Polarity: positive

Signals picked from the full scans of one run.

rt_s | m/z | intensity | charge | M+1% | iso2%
636 | 544.337 | 6.5e3 | - | - | -
636 | 890.523 | 5.6e3 | - | - | -
636 | 776.555 | 3.3e4 | 1 | 48 | -
636 | 502.327 | 3.2e4 | 1 | 29 | -
636 | 700.528 | 3.1e4 | - | - | -
636 | 791.560 | 3.1e4 | 2 | 76 | -
636 | 477.757 | 3.1e4 | 1 | 31 | -
636 | 730.534 | 2.9e4 | - | - | -
636 | 380.267 | 2.6e4 | 2 | 30 | -
636 | 702.547 | 2.6e4 | - | - | -
636 | 779.050 | 2.5e4 | - | - | -
636 | 404.785 | 2.4e4 | 2 | 60 | -
636 | 405.789 | 2.4e4 | 2 | 48 | -
636 | 425.782 | 2.3e4 | - | - | -
636 | 601.519 | 2.3e4 | 1 | 41 | -
636 | 381.742 | 2.2e4 | 2 | 41 | -
636 | 689.558 | 2.1e4 | 1 | 43 | -
636 | 800.631 | 2.0e4 | - | - | -
636 | 383.786 | 2.0e4 | 2 | 64 | -
636 | 386.759 | 2.0e4 | - | - | -
636 | 463.738 | 1.9e4 | - | - | -
636 | 476.313 | 1.9e4 | - | - | -
636 | 707.548 | 1.9e4 | - | - | -
636 | 426.321 | 1.9e4 | - | - | -
636 | 701.541 | 1.8e4 | - | - | -
636 | 372.777 | 1.7e4 | - | - | -
636 | 410.761 | 1.7e4 | - | - | -
636 | 806.085 | 1.6e4 | 1 | 71 | -
636 | 716.515 | 1.6e4 | - | - | -
636 | 838.627 | 1.5e4 | - | - | -
636 | 805.078 | 1.5e4 | - | - | -
636 | 336.221 | 1.5e4 | - | - | -
636 | 373.268 | 1.5e4 | - | - | -
636 | 786.071 | 1.4e4 | - | - | -
636 | 346.256 | 1.4e4 | - | - | -
636 | 395.758 | 1.3e4 | - | - | -
636 | 422.230 | 1.3e4 | - | - | -
636 | 594.484 | 1.2e4 | - | - | -
636 | 729.584 | 1.2e4 | - | - | -
636 | 331.842 | 1.2e4 | - | - | -
636 | 361.271 | 1.2e4 | - | - | -
636 | 736.586 | 1.1e4 | - | - | -
636 | 408.768 | 1.1e4 | - | - | -
636 | 384.785 | 1.1e4 | - | - | -
636 | 426.798 | 1.1e4 | 2 | 56 | -
636 | 370.245 | 1.0e4 | - | - | -
636 | 473.738 | 1.0e4 | - | - | -
636 | 743.052 | 9.8e3 | - | - | -
636 | 369.741 | 9.3e3 | - | - | -
636 | 800.520 | 8.7e3 | 1 | 60 | -
636 | 803.522 | 8.6e3 | - | - | -
636 | 522.356 | 8.4e3 | - | - | -
636 | 461.804 | 8.3e3 | - | - | -
636 | 738.527 | 7.8e3 | - | - | -
636 | 437.789 | 7.8e3 | - | - | -
636 | 758.042 | 7.8e3 | - | - | -
636 | 360.222 | 7.7e3 | - | - | -
636 | 399.977 | 7.2e3 | - | - | -
636 | 548.413 | 7.1e3 | - | - | -
636 | 492.347 | 7.1e3 | - | - | -
636 | 502.502 | 7.0e3 | - | - | -
636 | 486.745 | 6.7e3 | - | - | -
636 | 475.219 | 6.4e3 | - | - | -
636 | 270.918 | 6.2e3 | - | - | -
636 | 417.796 | 6.0e3 | - | - | -
636 | 404.289 | 4.6e3 | - | - | -
637 | 577.517 | 2.5e4 | 1 | 46 | -
637 | 421.230 | 2.2e4 | - | - | -
637 | 575.503 | 1.8e4 | 1 | 40 | -
637 | 339.218 | 1.7e4 | - | - | -
637 | 605.551 | 1.6e4 | 1 | 46 | -
637 | 472.734 | 1.6e4 | 2 | 54 | -
637 | 717.592 | 1.4e4 | - | - | -
637 | 335.163 | 1.4e4 | - | - | -
637 | 242.913 | 1.4e4 | - | - | -
637 | 288.920 | 1.2e4 | - | - | -
637 | 394.750 | 1.1e4 | - | - | -
637 | 362.758 | 1.1e4 | - | - | -
637 | 264.268 | 9.2e3 | - | - | -
637 | 625.514 | 9.0e3 | - | - | -
637 | 370.749 | 8.6e3 | - | - | -
637 | 548.403 | 7.7e3 | - | - | -
637 | 532.381 | 7.5e3 | - | - | -
637 | 471.720 | 7.3e3 | - | - | -
637 | 443.730 | 5.3e3 | - | - | -
637 | 407.754 | 3.4e4 | 2 | 42 | -
637 | 603.535 | 3.1e4 | 1 | 56 | -
637 | 379.251 | 2.6e4 | 2 | 39 | -
637 | 247.891 | 2.5e4 | - | - | -
637 | 627.532 | 2.2e4 | 1 | 43 | -
637 | 100.955 | 1.8e4 | - | - | -
637 | 347.816 | 1.4e4 | - | - | -
637 | 143.979 | 1.4e4 | - | - | -
637 | 420.763 | 1.4e4 | - | - | -
637 | 378.752 | 1.2e4 | - | - | -
637 | 299.890 | 9.8e3 | - | - | -
637 | 378.206 | 8.6e3 | - | - | -
637 | 294.832 | 8.1e3 | - | - | -
637 | 385.281 | 7.8e3 | - | - | -
637 | 480.722 | 5.5e3 | - | - | -
637 | 167.985 | 8.7e3 | - | - | -
637 | 625.524 | 8.4e3 | - | - | -
637 | 265.900 | 6.5e3 | - | - | -
637 | 466.217 | 6.0e3 | 2 | 56 | -
638 | 165.986 | 3.4e4 | - | - | -
638 | 943.398 | 3.1e4 | - | - | -
638 | 163.989 | 2.5e4 | - | - | -
638 | 124.955 | 1.9e4 | - | - | -
638 | 969.413 | 1.3e4 | - | - | -
638 | 126.970 | 1.3e4 | - | - | -
638 | 955.431 | 1.2e4 | - | - | -
638 | 941.395 | 9.3e3 | - | - | -
638 | 303.883 | 8.0e3 | - | - | -
638 | 463.259 | 6.0e3 | - | - | -
638 | 135.990 | 5.5e3 | - | - | -
638 | 277.856 | 4.8e3 | - | - | -
638 | 177.955 | 4.3e3 | - | - | -
638 | 282.907 | 4.2e3 | - | - | -
638 | 945.401 | 2.1e4 | 1 | 33 | -
638 | 369.350 | 2.1e4 | 1 | 29 | -
638 | 133.926 | 1.4e4 | - | - | -
638 | 238.943 | 1.1e4 | - | - | -
638 | 197.915 | 8.7e3 | - | - | -
638 | 176.952 | 7.9e3 | - | - | -
638 | 149.081 | 6.2e3 | - | - | -
638 | 213.887 | 5.4e3 | - | - | -
638 | 217.104 | 5.0e3 | - | - | -
638 | 189.112 | 4.7e3 | - | - | -
638 | 296.860 | 4.5e3 | - | - | -
638 | 165.984 | 3.3e4 | - | - | -
638 | 174.954 | 2.9e4 | - | - | -
638 | 225.911 | 2.4e4 | - | - | -
638 | 111.983 | 2.0e4 | - | - | -
638 | 115.962 | 1.9e4 | - | - | -
638 | 186.954 | 9.3e3 | - | - | -
638 | 156.985 | 8.5e3 | - | - | -
638 | 279.092 | 7.4e3 | - | - | -
638 | 223.987 | 5.9e3 | - | - | -
638 | 297.868 | 5.7e3 | - | - | -
638 | 327.202 | 4.5e3 | - | - | -
639 | 90.506 | 2.5e4 | - | - | -
639 | 184.002 | 1.7e4 | - | - | -
639 | 278.891 | 1.2e4 | - | - | -
639 | 163.097 | 9.0e3 | - | - | -
639 | 231.904 | 6.8e3 | - | - | -
639 | 108.960 | 6.7e3 | - | - | -
639 | 117.958 | 6.4e3 | - | - | -
639 | 201.974 | 5.8e3 | - | - | -
639 | 245.914 | 5.3e3 | - | - | -
639 | 101.949 | 4.9e3 | - | - | -
639 | 293.854 | 3.9e3 | - | - | -
639 | 247.167 | 1.8e4 | 1 | 18 | -
639 | 165.112 | 9.7e3 | - | - | -
639 | 163.099 | 8.8e3 | - | - | -
639 | 129.952 | 7.7e3 | - | - | -
639 | 148.085 | 7.3e3 | - | - | -
639 | 184.985 | 4.8e3 | - | - | -
639 | 90.007 | 4.5e3 | - | - | -
639 | 258.887 | 1.4e4 | - | - | -
639 | 125.082 | 1.3e4 | - | - | -
639 | 68.993 | 1.2e4 | - | - | -
639 | 91.504 | 1.0e4 | - | - | -
639 | 127.965 | 8.5e3 | - | - | -
639 | 99.512 | 8.4e3 | - | - | -
639 | 136.462 | 4.7e3 | - | - | -
639 | 69.993 | 4.3e3 | - | - | -
639 | 209.938 | 4.3e3 | - | - | -
640 | 98.512 | 8.9e3 | - | - | -
640 | 149.955 | 7.5e3 | - | - | -
640 | 262.915 | 5.0e3 | - | - | -
640 | 169.977 | 3.4e4 | - | - | -
640 | 118.064 | 1.3e4 | - | - | -
640 | 275.888 | 1.6e4 | - | - | -
640 | 61.007 | 8.9e3 | - | - | -
640 | 82.013 | 7.7e3 | - | - | -
640 | 248.900 | 7.7e3 | - | - | -
640 | 73.531 | 4.7e3 | - | - | -
641 | 112.955 | 2.5e4 | - | - | -
641 | 154.003 | 5.0e3 | - | - | -
641 | 81.520 | 2.8e4 | - | - | -
641 | 239.966 | 1.6e4 | - | - | -
641 | 236.936 | 9.5e3 | - | - | -
641 | 156.040 | 8.1e3 | - | - | -
641 | 189.961 | 5.2e3 | - | - | -
641 | 176.554 | 4.4e3 | - | - | -
641 | 262.919 | 3.9e3 | - | - | -
641 | 325.870 | 4.4e3 | - | - | -
642 | 392.815 | 1.2e4 | - | - | -
642 | 167.547 | 5.4e3 | - | - | -
642 | 89.939 | 5.2e3 | - | - | -
642 | 256.951 | 4.7e3 | - | - | -
642 | 244.946 | 5.7e3 | - | - | -
642 | 56.965 | 4.4e3 | - | - | -
642 | 297.875 | 9.7e3 | - | - | -
642 | 272.933 | 8.4e3 | - | - | -
642 | 257.975 | 4.5e3 | - | - | -
642 | 344.872 | 3.9e3 | - | - | -
642 | 167.011 | 2.3e4 | - | - | -
642 | 288.920 | 9.4e3 | - | - | -
642 | 176.970 | 7.7e3 | - | - | -
643 | 148.976 | 6.9e3 | - | - | -
643 | 237.907 | 6.8e3 | - | - | -
643 | 168.023 | 4.7e3 | - | - | -
643 | 123.039 | 1.7e4 | - | - | -
643 | 208.942 | 3.3e4 | - | - | -
643 | 219.896 | 2.7e4 | - | - | -
643 | 236.939 | 1.1e4 | - | - | -
644 | 171.992 | 1.7e4 | - | - | -
644 | 131.969 | 9.7e3 | - | - | -
646 | 261.895 | 5.3e3 | - | - | -
647 | 302.926 | 7.7e3 | - | - | -
647 | 241.881 | 3.8e3 | - | - | -
648 | 210.939 | 3.9e3 | 2 | 29 | -
648 | 218.151 | 5.6e3 | - | - | -
649 | 115.976 | 5.5e3 | - | - | -
649 | 218.974 | 1.3e4 | - | - | -
649 | 259.892 | 6.4e3 | - | - | -
652 | 276.895 | 1.0e4 | - | - | -
652 | 218.148 | 6.1e3 | - | - | -
653 | 199.975 | 4.4e3 | - | - | -
653 | 155.988 | 5.2e3 | - | - | -
653 | 255.938 | 1.3e4 | - | - | -
653 | 114.965 | 1.2e4 | - | - | -
653 | 166.468 | 5.3e3 | - | - | -
654 | 318.897 | 9.0e3 | - | - | -
655 | 111.969 | 1.3e4 | - | - | -
655 | 261.898 | 5.3e3 | - | - | -
655 | 277.867 | 4.2e3 | - | - | -
657 | 234.946 | 7.3e3 | - | - | -
657 | 334.870 | 6.6e3 | - | - | -
657 | 298.044 | 4.6e3 | - | - | -
657 | 259.892 | 9.7e3 | - | - | -
658 | 145.955 | 5.6e3 | - | - | -
658 | 115.977 | 5.2e3 | - | - | -
658 | 166.468 | 4.6e3 | - | - | -
658 | 72.937 | 4.1e3 | - | - | -
658 | 219.899 | 7.0e3 | - | - | -
658 | 336.908 | 4.5e3 | - | - | -
658 | 142.971 | 1.3e4 | - | - | -
658 | 246.861 | 3.9e3 | - | - | -
659 | 277.867 | 4.7e3 | - | - | -
660 | 259.895 | 9.0e3 | - | - | -
660 | 241.980 | 3.0e4 | - | - | -
660 | 316.054 | 2.7e4 | 1 | 13 | -
660 | 88.952 | 1.7e4 | - | - | -
660 | 88.022 | 1.1e4 | - | - | -
660 | 100.112 | 1.1e4 | - | - | -
660 | 131.085 | 9.6e3 | - | - | -
660 | 280.097 | 9.3e3 | - | - | -
660 | 220.873 | 9.2e3 | - | - | -
660 | 77.038 | 7.5e3 | - | - | -
660 | 287.888 | 2.2e4 | - | - | -
660 | 200.995 | 1.2e4 | - | - | -
660 | 142.079 | 1.1e4 | - | - | -
661 | 323.878 | 5.4e3 | - | - | -
665 | 259.895 | 7.8e3 | - | - | -
665 | 260.922 | 5.2e3 | - | - | -
665 | 155.977 | 4.5e3 | - | - | -
666 | 295.880 | 4.4e3 | - | - | -
666 | 234.943 | 6.0e3 | - | - | -
666 | 261.895 | 4.9e3 | - | - | -
667 | 142.962 | 1.2e4 | - | - | -
667 | 219.896 | 5.7e3 | - | - | -
667 | 305.899 | 5.4e3 | - | - | -
668 | 258.883 | 6.1e3 | - | - | -
668 | 279.910 | 3.9e3 | - | - | -
669 | 260.925 | 4.9e3 | - | - | -
671 | 261.898 | 4.8e3 | - | - | -
671 | 355.038 | 4.8e3 | - | - | -
672 | 236.939 | 8.2e3 | - | - | -
674 | 234.946 | 4.8e3 | - | - | -
674 | 218.977 | 5.7e3 | - | - | -
676 | 279.910 | 4.4e3 | - | - | -
677 | 259.892 | 4.6e3 | - | - | -
677 | 260.925 | 4.1e3 | - | - | -
678 | 236.939 | 8.6e3 | - | - | -
678 | 234.943 | 4.3e3 | - | - | -
678 | 236.936 | 7.4e3 | - | - | -
679 | 219.896 | 4.9e3 | - | - | -
679 | 279.907 | 4.2e3 | - | - | -
681 | 237.074 | 3.9e3 | - | - | -
682 | 259.895 | 4.0e3 | - | - | -
683 | 220.166 | 4.1e3 | - | - | -
684 | 257.979 | 4.2e3 | - | - | -
685 | 290.940 | 4.9e3 | - | - | -
685 | 231.904 | 4.1e3 | - | - | -
689 | 279.907 | 4.3e3 | - | - | -
690 | 88.952 | 2.5e4 | - | - | -
690 | 77.038 | 1.8e4 | - | - | -
690 | 100.111 | 1.1e4 | - | - | -
690 | 350.834 | 9.5e3 | - | - | -
690 | 280.096 | 6.2e3 | - | - | -
690 | 368.842 | 5.5e3 | - | - | -
690 | 218.974 | 5.4e3 | - | - | -
692 | 236.939 | 6.6e3 | - | - | -
692 | 257.975 | 5.3e3 | - | - | -
693 | 272.933 | 3.8e3 | - | - | -
694 | 219.896 | 3.9e3 | - | - | -
697 | 272.936 | 3.9e3 | - | - | -
699 | 236.939 | 6.4e3 | - | - | -
700 | 272.933 | 3.8e3 | - | - | -
700 | 279.907 | 3.8e3 | - | - | -
700 | 231.907 | 4.3e3 | - | - | -
702 | 257.975 | 5.4e3 | - | - | -
703 | 158.026 | 2.8e4 | - | - | -
703 | 279.910 | 4.3e3 | - | - | -
704 | 218.977 | 3.9e3 | - | - | -
706 | 236.939 | 6.1e3 | - | - | -
708 | 273.951 | 1.3e4 | - | - | -
708 | 279.096 | 4.9e3 | - | - | -
709 | 218.974 | 4.1e3 | - | - | -
711 | 257.979 | 5.3e3 | - | - | -
715 | 236.939 | 5.8e3 | - | - | -
715 | 218.977 | 3.8e3 | - | - | -
